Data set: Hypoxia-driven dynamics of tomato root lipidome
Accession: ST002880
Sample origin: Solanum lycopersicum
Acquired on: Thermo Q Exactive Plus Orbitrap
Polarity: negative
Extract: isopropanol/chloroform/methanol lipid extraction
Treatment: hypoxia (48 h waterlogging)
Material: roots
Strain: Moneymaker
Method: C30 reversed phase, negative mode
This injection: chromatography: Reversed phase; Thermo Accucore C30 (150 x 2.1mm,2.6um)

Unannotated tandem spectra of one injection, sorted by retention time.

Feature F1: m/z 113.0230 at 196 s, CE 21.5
#	MZ	Height [%]
1	68.9942	100

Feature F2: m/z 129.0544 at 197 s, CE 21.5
#	MZ	Height [%]
1	55.6399	28
2	71.1936	100
3	71.1976	62
4	99.9243	40
5	100.9240	28
6	104.3370	31

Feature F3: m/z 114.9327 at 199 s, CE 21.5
#	MZ	Height [%]
1	68.9942	9
2	97.9298	7
3	99.9243	67
4	114.9327	100

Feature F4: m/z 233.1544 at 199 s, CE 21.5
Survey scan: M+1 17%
#	MZ	Height [%]
1	54.5295	1
2	61.3310	1
3	63.8431	1
4	63.9245	1
5	68.4113	1
6	70.6255	9
7	84.3999	1
8	185.3386	1
9	219.4411	1
10	233.1544	100

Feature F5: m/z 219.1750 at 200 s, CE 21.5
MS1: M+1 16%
#	MZ	Height [%]
1	219.1303	1
2	219.1750	100
3	219.2193	1

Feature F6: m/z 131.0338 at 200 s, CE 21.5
#	MZ	Height [%]
1	65.9485	7
2	81.8694	7
3	87.0436	20
4	99.9244	85
5	102.9644	7
6	110.9398	7
7	113.9250	100
8	131.0335	10

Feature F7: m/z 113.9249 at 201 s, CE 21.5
#	MZ	Height [%]
1	68.9942	20
2	69.9976	16
3	97.9299	10
4	113.9249	100

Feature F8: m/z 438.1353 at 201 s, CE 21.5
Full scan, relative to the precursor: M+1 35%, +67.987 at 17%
#	MZ	Height [%]
1	99.9242	84
2	105.0872	25
3	115.9191	51
4	144.9222	100
5	167.9294	26
6	271.1999	26
7	393.1371	99

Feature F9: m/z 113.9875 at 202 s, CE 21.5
#	MZ	Height [%]
1	52.9562	7
2	67.0403	7
3	68.9942	100
4	69.9976	95
5	80.0009	6
6	97.9299	72
7	113.9880	21

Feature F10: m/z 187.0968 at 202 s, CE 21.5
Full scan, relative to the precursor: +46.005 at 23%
#	MZ	Height [%]
1	97.9301	13
2	98.9374	12
3	99.9244	10
4	113.9249	34
5	116.9271	5
6	125.0958	48
7	142.8976	7
8	142.9271	8
9	159.8934	6
10	187.0968	100

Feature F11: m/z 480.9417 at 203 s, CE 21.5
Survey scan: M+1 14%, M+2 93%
#	MZ	Height [%]
1	69.0022	100
2	69.0065	65
3	85.9307	6
4	198.1752	6

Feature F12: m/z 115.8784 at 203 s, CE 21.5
#	MZ	Height [%]
1	99.9243	100
2	115.8778	7

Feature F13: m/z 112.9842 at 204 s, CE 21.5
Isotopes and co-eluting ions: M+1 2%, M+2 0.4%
#	MZ	Height [%]
1	68.9942	100
2	112.9842	10

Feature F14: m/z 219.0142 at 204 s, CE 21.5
#	MZ	Height [%]
1	129.0184	100

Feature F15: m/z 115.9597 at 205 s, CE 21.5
#	MZ	Height [%]
1	99.9243	100
2	115.9568	5

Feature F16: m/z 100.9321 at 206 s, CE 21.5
#	MZ	Height [%]
1	70.0089	5
2	100.9321	100

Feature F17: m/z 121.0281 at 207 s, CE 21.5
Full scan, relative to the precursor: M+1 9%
#	MZ	Height [%]
1	52.2631	2
2	54.4523	2
3	71.1930	3
4	71.1968	5
5	83.6224	2
6	121.0281	100

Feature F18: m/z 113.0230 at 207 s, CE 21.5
#	MZ	Height [%]
1	68.9942	100

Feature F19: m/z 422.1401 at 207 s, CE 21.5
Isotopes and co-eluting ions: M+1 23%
#	MZ	Height [%]
1	51.9514	10
2	89.9470	11
3	89.9713	10
4	99.9242	82
5	100.9322	15
6	115.9197	55
7	116.9278	13
8	142.1255	10
9	144.9223	45
10	354.1708	11
11	372.8840	12
12	377.1428	100
13	381.7154	11

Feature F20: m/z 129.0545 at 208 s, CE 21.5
#	MZ	Height [%]
1	71.0554	49
2	75.9846	52
3	85.0282	47
4	99.9242	100

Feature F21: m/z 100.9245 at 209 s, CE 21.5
#	MZ	Height [%]
1	99.9243	43
2	100.8991	1
3	100.9245	50
4	100.9321	100
5	100.9675	1

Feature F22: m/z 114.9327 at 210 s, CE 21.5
#	MZ	Height [%]
1	68.9943	10
2	97.9299	9
3	99.9243	79
4	114.9327	100

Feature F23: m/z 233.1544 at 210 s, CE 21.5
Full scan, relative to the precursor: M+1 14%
#	MZ	Height [%]
1	56.2076	1
2	56.7018	2
3	71.1952	5
4	71.1987	3
5	83.0488	2
6	121.7692	1
7	217.7180	2
8	233.1544	100

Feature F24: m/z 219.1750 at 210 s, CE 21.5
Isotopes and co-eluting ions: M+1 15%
#	MZ	Height [%]
1	129.0179	1
2	219.1749	100

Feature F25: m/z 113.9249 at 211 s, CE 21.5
#	MZ	Height [%]
1	68.9943	30
2	69.9976	25
3	97.9298	11
4	113.9249	100

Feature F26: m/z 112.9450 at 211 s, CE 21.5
#	MZ	Height [%]
1	68.9942	100

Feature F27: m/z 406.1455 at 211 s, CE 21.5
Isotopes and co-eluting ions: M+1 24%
#	MZ	Height [%]
1	50.0179	19
2	189.8191	20
3	344.1439	100
4	406.1435	56

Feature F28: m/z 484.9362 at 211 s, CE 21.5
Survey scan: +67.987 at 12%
#	MZ	Height [%]
1	73.9781	48
2	152.8187	38
3	268.0537	42
4	288.2921	100
5	448.0715	50

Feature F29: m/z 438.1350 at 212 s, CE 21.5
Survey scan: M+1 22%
#	MZ	Height [%]
1	99.9242	54
2	100.9323	20
3	115.9192	45
4	119.9287	12
5	144.9222	41
6	214.0777	13
7	281.8543	15
8	393.1375	100

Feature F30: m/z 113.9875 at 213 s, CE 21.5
#	MZ	Height [%]
1	68.9942	100
2	69.9976	80
3	97.9299	34
4	113.9875	17
